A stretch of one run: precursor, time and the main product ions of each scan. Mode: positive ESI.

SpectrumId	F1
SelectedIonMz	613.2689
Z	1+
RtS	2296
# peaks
440.7882[100]
334.1494[93]
526.4233[90]
595.4216[89]
335.1838[82]
528.9562[71]
253.0957[62]
275.2157[58]
231.1688[55]
453.4013[43]
516.5328[41]
555.4503[36]
413.1181[34]
581.4741[28]
357.3642[21]
$$$$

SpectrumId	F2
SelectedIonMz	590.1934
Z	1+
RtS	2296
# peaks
590.1927[100]
133.0851[15]
291.2299[13]
121.0650[9]
473.8877[7]
578.0486[6]
289.8790[6]
128.1047[6]
222.0653[6]
306.2951[6]
173.0741[6]
239.0028[5]
135.8395[5]
179.9873[5]
$$$$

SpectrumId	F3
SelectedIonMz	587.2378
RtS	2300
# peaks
570.1926[100]
569.3907[40]
211.1172[14]
341.9873[10]
568.4344[8]
212.1660[6]
$$$$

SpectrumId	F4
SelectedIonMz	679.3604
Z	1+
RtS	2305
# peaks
634.3847[100]
662.3942[93]
661.4152[85]
670.5384[49]
620.9124[44]
194.9408[37]
623.4500[36]
619.5906[36]
340.3664[35]
412.6873[34]
593.7871[33]
519.5273[32]
414.9553[30]
582.7263[30]
549.3714[29]
341.1730[29]
413.3341[27]
588.5054[27]
455.2599[25]
416.9153[23]
591.3018[22]
663.2160[21]
449.2989[21]
637.4514[20]
485.2065[19]
532.0309[18]
563.5657[18]
581.5053[18]
463.2931[16]
475.8662[16]
357.0991[16]
611.0276[14]
400.8744[14]
531.3248[13]
660.5752[13]
597.2460[11]
$$$$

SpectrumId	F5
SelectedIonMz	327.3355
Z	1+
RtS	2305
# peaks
98.9839[100]
174.9912[22]
233.0354[21]
153.0699[13]
164.9196[8]
224.9776[8]
266.9857[6]
251.0453[6]
215.0708[6]
133.0857[5]
202.2382[4]
$$$$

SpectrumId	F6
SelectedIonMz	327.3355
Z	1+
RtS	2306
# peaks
250.9297[100]
309.3825[29]
281.2629[19]
175.0449[11]
267.1110[7]
310.2195[5]
263.2570[5]
133.0390[5]
283.1424[4]
$$$$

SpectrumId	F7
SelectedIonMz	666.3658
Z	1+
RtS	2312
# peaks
621.3088[100]
509.1840[40]
565.2457[12]
279.1138[10]
335.1759[9]
453.1215[9]
271.2047[7]
433.1536[6]
223.0509[5]
$$$$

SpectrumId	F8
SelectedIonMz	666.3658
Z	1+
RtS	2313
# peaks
621.3241[100]
$$$$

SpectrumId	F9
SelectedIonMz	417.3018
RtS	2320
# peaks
400.2255[100]
334.2242[51]
206.0420[26]
170.1061[10]
$$$$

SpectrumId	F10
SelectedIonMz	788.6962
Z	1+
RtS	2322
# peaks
435.4187[100]
647.5688[34]
770.5664[15]
603.5939[11]
184.0370[9]
745.4268[7]
712.7510[7]
730.6744[5]
433.4685[4]
$$$$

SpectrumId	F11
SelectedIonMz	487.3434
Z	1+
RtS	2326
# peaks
470.3547[100]
469.3251[68]
348.3015[20]
404.3579[19]
471.4606[13]
431.3794[10]
429.2190[6]
349.3669[4]
292.2763[4]
$$$$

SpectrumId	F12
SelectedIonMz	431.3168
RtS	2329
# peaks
414.2935[100]
348.2440[51]
320.8801[45]
318.8656[22]
205.9829[20]
170.0042[10]
292.2170[4]
$$$$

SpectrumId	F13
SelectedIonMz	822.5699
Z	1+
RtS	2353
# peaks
804.5618[100]
763.6016[23]
779.5867[17]
822.5612[12]
681.5682[12]
184.0412[9]
604.3992[5]
786.6318[4]
699.5702[4]
$$$$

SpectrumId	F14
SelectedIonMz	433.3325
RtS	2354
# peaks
98.9841[100]
210.9496[33]
208.9525[23]
416.2887[8]
350.2414[7]
320.9181[7]
322.9153[5]
208.0698[4]
$$$$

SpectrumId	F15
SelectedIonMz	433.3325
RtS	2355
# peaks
320.8595[100]
322.8838[70]
416.3764[21]
350.2280[9]
319.0000[8]
293.1921[8]
415.3309[7]
208.8663[7]
210.8978[6]
208.0999[5]
275.1850[5]
321.9854[5]
307.1867[5]
$$$$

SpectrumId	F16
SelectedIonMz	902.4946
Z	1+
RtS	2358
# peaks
717.4858[100]
815.4971[62]
695.5316[12]
804.5911[7]
814.6812[4]
207.8883[4]
$$$$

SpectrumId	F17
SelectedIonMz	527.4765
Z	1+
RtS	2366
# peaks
509.4071[100]
510.4641[53]
469.5144[34]
386.3285[32]
467.3526[27]
482.4920[26]
453.2332[25]
442.8841[15]
399.4426[14]
327.2611[13]
422.4364[13]
437.5349[12]
481.4075[11]
457.3673[11]
465.4586[11]
385.3713[10]
518.8981[9]
495.2024[8]
401.3945[8]
483.1031[8]
400.3670[8]
287.1024[7]
269.0248[7]
461.4501[7]
411.1179[7]
431.5302[6]
518.2637[6]
341.2946[6]
449.3148[6]
270.2549[6]
286.2897[6]
204.1767[5]
463.0882[5]
249.1423[5]
438.2721[5]
442.0867[5]
$$$$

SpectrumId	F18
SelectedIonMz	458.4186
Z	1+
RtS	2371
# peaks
325.2809[100]
458.4251[56]
174.0639[12]
326.2224[9]
440.4177[5]
$$$$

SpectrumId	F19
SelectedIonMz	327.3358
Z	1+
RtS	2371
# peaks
98.9840[100]
233.0345[22]
174.9916[18]
153.0691[10]
251.0452[9]
164.9203[8]
133.0851[5]
266.9844[4]
$$$$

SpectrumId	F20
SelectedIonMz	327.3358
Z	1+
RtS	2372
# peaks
250.9489[100]
281.2148[23]
309.2702[19]
175.0237[13]
267.0999[10]
253.1939[9]
298.9615[4]
$$$$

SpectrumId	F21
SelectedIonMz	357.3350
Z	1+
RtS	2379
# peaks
339.3166[100]
245.1842[52]
115.0071[36]
132.9569[13]
201.2184[11]
217.2592[8]
239.2037[7]
269.0002[7]
185.0152[7]
209.0398[6]
340.2119[6]
322.0684[6]
296.1589[6]
341.0403[6]
299.2149[6]
311.2272[6]
301.2093[6]
227.1427[6]
235.2301[5]
285.3024[5]
173.1547[5]
251.1494[5]
265.1896[5]
297.1450[4]
149.1369[4]
137.0515[4]
178.0224[4]
$$$$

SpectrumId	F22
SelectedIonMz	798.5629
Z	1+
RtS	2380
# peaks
780.5201[100]
739.5909[37]
798.5728[23]
657.4812[16]
755.5674[10]
639.7001[6]
$$$$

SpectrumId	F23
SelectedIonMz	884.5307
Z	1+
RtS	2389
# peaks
699.5001[100]
698.5594[20]
797.5363[18]
697.5963[10]
624.6143[10]
866.6282[6]
$$$$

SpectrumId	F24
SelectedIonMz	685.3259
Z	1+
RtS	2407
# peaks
430.0590[100]
429.1109[86]
341.0033[30]
667.5809[29]
356.1660[22]
355.1866[17]
668.4687[13]
601.6869[11]
446.1879[11]
430.6618[10]
283.3416[10]
425.3674[9]
587.5848[8]
493.0612[8]
582.8323[7]
463.4164[7]
342.0173[7]
265.1432[6]
678.7960[6]
299.2719[6]
559.5358[6]
613.2261[6]
600.2354[6]
490.6740[6]
221.1523[5]
557.4473[5]
455.1036[5]
489.8004[5]
309.1505[5]
497.1237[5]
626.4319[4]
573.5514[4]
307.3618[4]
$$$$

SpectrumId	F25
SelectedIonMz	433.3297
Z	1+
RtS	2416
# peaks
275.0662[100]
320.8387[91]
141.0407[84]
289.0658[82]
127.0280[68]
293.0697[67]
322.8642[60]
307.1750[41]
85.0687[37]
99.0478[15]
318.9465[13]
416.3370[12]
208.9000[8]
210.9347[6]
148.8442[6]
350.2137[5]
$$$$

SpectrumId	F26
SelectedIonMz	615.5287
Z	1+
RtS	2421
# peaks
597.3181[100]
598.5507[86]
357.3466[55]
315.3110[33]
588.3766[32]
358.1318[27]
530.8685[27]
382.3505[27]
527.6644[20]
460.2155[20]
398.2364[20]
445.8550[19]
332.2696[17]
416.2581[17]
197.0623[17]
265.2143[16]
515.9867[16]
499.1821[16]
465.3064[15]
195.0754[15]
533.4387[15]
569.8905[14]
434.0403[13]
579.6361[12]
570.5508[12]
513.3781[12]
418.0585[12]
530.0607[11]
571.4433[11]
471.3491[11]
384.0405[11]
356.1950[10]
300.2461[9]
249.0993[9]
257.1510[9]
433.3607[9]
$$$$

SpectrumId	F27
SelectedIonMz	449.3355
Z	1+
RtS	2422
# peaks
431.3857[100]
392.9951[76]
395.3269[50]
432.4910[40]
404.2216[27]
386.3996[25]
391.0520[23]
413.4587[23]
109.0426[18]
403.1683[17]
389.2788[16]
275.2244[15]
291.3012[10]
441.1905[9]
85.0011[9]
239.1978[9]
421.4016[8]
417.2954[8]
343.2796[8]
294.2313[8]
366.3224[7]
405.2776[7]
318.9367[7]
351.3559[7]
179.1856[7]
215.1414[6]
387.2165[6]
355.2718[6]
195.0714[6]
178.0820[6]
407.3215[6]
361.1540[6]
279.1724[5]
223.2027[5]
154.9509[5]
400.1255[5]
$$$$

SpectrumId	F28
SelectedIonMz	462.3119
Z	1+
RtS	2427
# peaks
256.2057[100]
254.1418[38]
444.2934[38]
219.9813[31]
445.2393[11]
206.9567[11]
179.0182[6]
236.2106[5]
$$$$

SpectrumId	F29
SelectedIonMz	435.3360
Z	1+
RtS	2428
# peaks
98.9840[100]
210.9494[20]
171.1486[8]
154.1219[7]
208.9524[6]
212.9461[5]
$$$$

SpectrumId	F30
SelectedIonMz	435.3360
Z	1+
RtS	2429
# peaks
322.8978[100]
324.9615[33]
320.9134[31]
323.8545[9]
418.4325[9]
417.3007[8]
210.8961[8]
291.2133[6]
322.0124[4]
277.1606[4]
$$$$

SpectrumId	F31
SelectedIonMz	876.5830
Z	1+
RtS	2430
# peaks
789.4409[100]
184.0731[20]
509.2012[17]
461.2042[11]
207.9972[10]
691.5214[9]
549.1448[7]
745.3420[7]
512.3531[6]
687.3710[6]
727.4742[6]
181.9565[6]
724.0762[6]
187.8379[5]
627.2786[5]
174.1458[5]
456.0293[5]
730.9641[5]
615.9240[5]
270.1418[5]
448.1862[5]
703.9016[5]
94.8565[5]
158.9121[4]
405.1404[4]
$$$$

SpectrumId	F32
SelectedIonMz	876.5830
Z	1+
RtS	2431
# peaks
789.3959[100]
858.5568[16]
691.5911[11]
833.6650[7]
790.4169[5]
$$$$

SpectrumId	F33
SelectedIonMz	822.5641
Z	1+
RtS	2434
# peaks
804.5751[100]
183.9778[18]
681.5602[11]
496.3286[7]
779.6571[7]
763.5205[4]
805.5016[4]
$$$$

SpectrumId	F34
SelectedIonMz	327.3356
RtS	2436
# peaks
98.9840[100]
174.9917[33]
164.9201[15]
233.0346[10]
266.9822[7]
96.0202[5]
133.0848[5]
215.0719[5]
177.2124[5]
184.8869[4]
172.8166[4]
161.0634[4]
$$$$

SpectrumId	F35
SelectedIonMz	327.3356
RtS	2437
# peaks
250.9102[100]
281.1758[28]
309.2675[21]
174.9536[14]
267.0066[10]
310.2210[8]
263.2676[7]
268.2679[6]
253.1153[5]
133.0173[4]
$$$$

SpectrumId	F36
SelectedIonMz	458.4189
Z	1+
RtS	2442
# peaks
458.4136[100]
325.3149[76]
174.0945[40]
441.3236[19]
442.3402[15]
440.4669[10]
326.2906[7]
376.2600[6]
375.3646[6]
156.1232[4]
$$$$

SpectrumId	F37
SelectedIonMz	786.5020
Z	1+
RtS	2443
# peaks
768.4749[100]
645.4348[17]
568.2898[16]
350.1692[8]
743.6339[6]
727.4647[6]
688.5486[6]
520.3875[5]
446.3326[5]
662.7137[5]
184.0514[4]
$$$$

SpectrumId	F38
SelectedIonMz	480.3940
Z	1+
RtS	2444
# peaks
480.4006[100]
174.1484[18]
128.9532[3]
196.1298[2]
175.1514[2]
149.0224[1]
239.1510[1]
147.8573[1]
133.9244[1]
112.1198[1]
454.2311[1]
209.1857[1]
$$$$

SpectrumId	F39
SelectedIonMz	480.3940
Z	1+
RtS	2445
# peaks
435.3123[100]
434.3713[15]
$$$$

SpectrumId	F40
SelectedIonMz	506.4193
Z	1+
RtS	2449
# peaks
488.3687[100]
461.3880[93]
489.4784[37]
443.2919[16]
155.0154[16]
446.4220[15]
447.7041[14]
421.0510[13]
463.0714[11]
460.3606[11]
344.1749[11]
169.1042[11]
422.0018[10]
479.7900[10]
419.3076[10]
345.1151[10]
462.2821[9]
363.2128[9]
490.2031[8]
289.1906[8]
301.1588[8]
393.2639[8]
253.9303[7]
476.3850[7]
433.0089[7]
450.2303[6]
474.5508[5]
278.3416[5]
425.3911[5]
255.1678[5]
141.1405[5]
401.1953[5]
364.3515[5]
246.2822[5]
384.2617[4]
201.0253[4]
$$$$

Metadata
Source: Mus musculus
Instrument: LTQ Orbitrap Velos
Study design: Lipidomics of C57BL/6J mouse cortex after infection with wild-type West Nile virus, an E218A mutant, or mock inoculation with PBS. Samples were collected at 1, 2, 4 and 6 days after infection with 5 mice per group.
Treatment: wild-type West Nile virus
Method: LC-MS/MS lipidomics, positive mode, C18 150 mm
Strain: C57BL/6J
Material: brain cortex
Extract: MPLEx chloroform/methanol, lipid phase
Time: 2 days
Project: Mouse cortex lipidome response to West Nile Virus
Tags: omics, lipidomics, WNV
